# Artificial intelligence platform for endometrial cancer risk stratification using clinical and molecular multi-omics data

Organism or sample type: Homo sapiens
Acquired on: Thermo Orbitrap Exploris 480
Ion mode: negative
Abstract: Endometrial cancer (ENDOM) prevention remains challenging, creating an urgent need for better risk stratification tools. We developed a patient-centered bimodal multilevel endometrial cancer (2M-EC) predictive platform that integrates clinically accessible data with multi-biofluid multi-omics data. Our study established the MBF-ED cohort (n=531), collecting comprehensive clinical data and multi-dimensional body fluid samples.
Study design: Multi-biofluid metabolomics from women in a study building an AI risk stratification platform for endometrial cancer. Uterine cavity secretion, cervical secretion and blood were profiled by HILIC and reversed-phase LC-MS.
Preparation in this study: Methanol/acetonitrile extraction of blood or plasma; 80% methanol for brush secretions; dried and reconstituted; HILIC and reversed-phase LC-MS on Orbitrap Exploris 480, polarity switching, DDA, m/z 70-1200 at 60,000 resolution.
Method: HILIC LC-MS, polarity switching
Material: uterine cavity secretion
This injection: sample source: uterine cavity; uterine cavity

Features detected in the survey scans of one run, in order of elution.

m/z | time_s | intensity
266.034 | 139 | 3.6e5
433.333 | 139 | 3.6e5
343.044 | 139 | 3.5e5
268.801 | 139 | 3.5e5
225.046 | 139 | 3.2e5
531.076 | 139 | 3.2e5
449.328 | 139 | 2.8e5
197.057 | 139 | 2.7e5
510.388 | 139 | 2.7e5
296.055 | 139 | 2.6e5
421.333 | 139 | 2.6e5
881.519 | 139 | 2.6e5
487.343 | 139 | 2.4e5
369.228 | 139 | 2.4e5
417.301 | 139 | 2.4e5
463.344 | 140 | 2.2e6
155.866 | 140 | 9.4e5
257.078 | 140 | 9.0e5
295.052 | 140 | 6.7e5
385.289 | 140 | 6.4e5
577.484 | 140 | 5.7e5
473.364 | 140 | 4.2e5
231.114 | 140 | 4.2e5
284.775 | 140 | 4.0e5
187.088 | 140 | 3.9e5
300.749 | 140 | 3.4e5
356.091 | 140 | 3.0e5
549.453 | 140 | 2.9e5
267.073 | 140 | 2.6e5
810.528 | 140 | 2.5e5
282.778 | 140 | 2.5e5
465.359 | 140 | 2.1e6
461.327 | 140 | 7.7e5
479.338 | 140 | 4.6e5
834.531 | 140 | 3.8e5
884.537 | 140 | 3.4e5
294.058 | 140 | 2.7e5
485.385 | 140 | 2.5e5
594.482 | 141 | 1.6e6
520.409 | 141 | 7.5e5
313.119 | 141 | 4.5e5
522.425 | 141 | 4.4e5
515.374 | 141 | 3.5e5
858.522 | 141 | 3.3e5
203.083 | 141 | 2.6e5
719.542 | 141 | 2.6e5
459.141 | 141 | 2.6e5
357.258 | 142 | 7.4e5
509.385 | 142 | 6.0e5
565.447 | 142 | 4.9e5
533.385 | 142 | 4.5e5
261.055 | 142 | 4.2e5
507.370 | 142 | 3.9e5
449.364 | 142 | 3.3e5
782.533 | 142 | 3.1e5
536.404 | 142 | 2.8e5
609.474 | 142 | 2.8e5
438.331 | 142 | 2.6e5
448.352 | 142 | 2.5e5
503.081 | 142 | 2.4e5
110.899 | 142 | 2.9e6
848.521 | 142 | 3.6e5
517.390 | 144 | 3.2e6
96.922 | 144 | 2.1e6
551.379 | 144 | 1.3e6
521.422 | 144 | 9.0e5
177.128 | 144 | 7.9e5
669.347 | 144 | 2.9e5
401.049 | 144 | 2.6e5
281.089 | 144 | 1.0e6
251.079 | 144 | 3.7e5
832.526 | 144 | 3.0e5
227.016 | 144 | 3.0e5
798.529 | 144 | 2.9e5
112.896 | 145 | 5.1e5
116.004 | 145 | 4.1e5
690.507 | 146 | 3.3e5
153.869 | 146 | 1.5e6
118.001 | 147 | 3.1e5
419.301 | 148 | 2.7e5
233.114 | 148 | 1.3e6
197.808 | 148 | 7.4e5
195.811 | 148 | 5.6e5
238.049 | 148 | 3.2e5
355.166 | 148 | 3.2e5
199.805 | 148 | 2.9e5
623.438 | 148 | 2.7e5
206.103 | 150 | 3.2e5
822.507 | 150 | 2.8e5
489.359 | 152 | 1.6e6
168.034 | 152 | 1.4e6
317.066 | 152 | 8.6e5
319.063 | 152 | 3.3e5
888.526 | 152 | 2.4e5
441.359 | 152 | 2.4e5
772.528 | 153 | 1.5e6
463.327 | 153 | 5.8e5
890.541 | 153 | 2.4e5
229.164 | 153 | 2.4e5
854.581 | 154 | 4.3e5
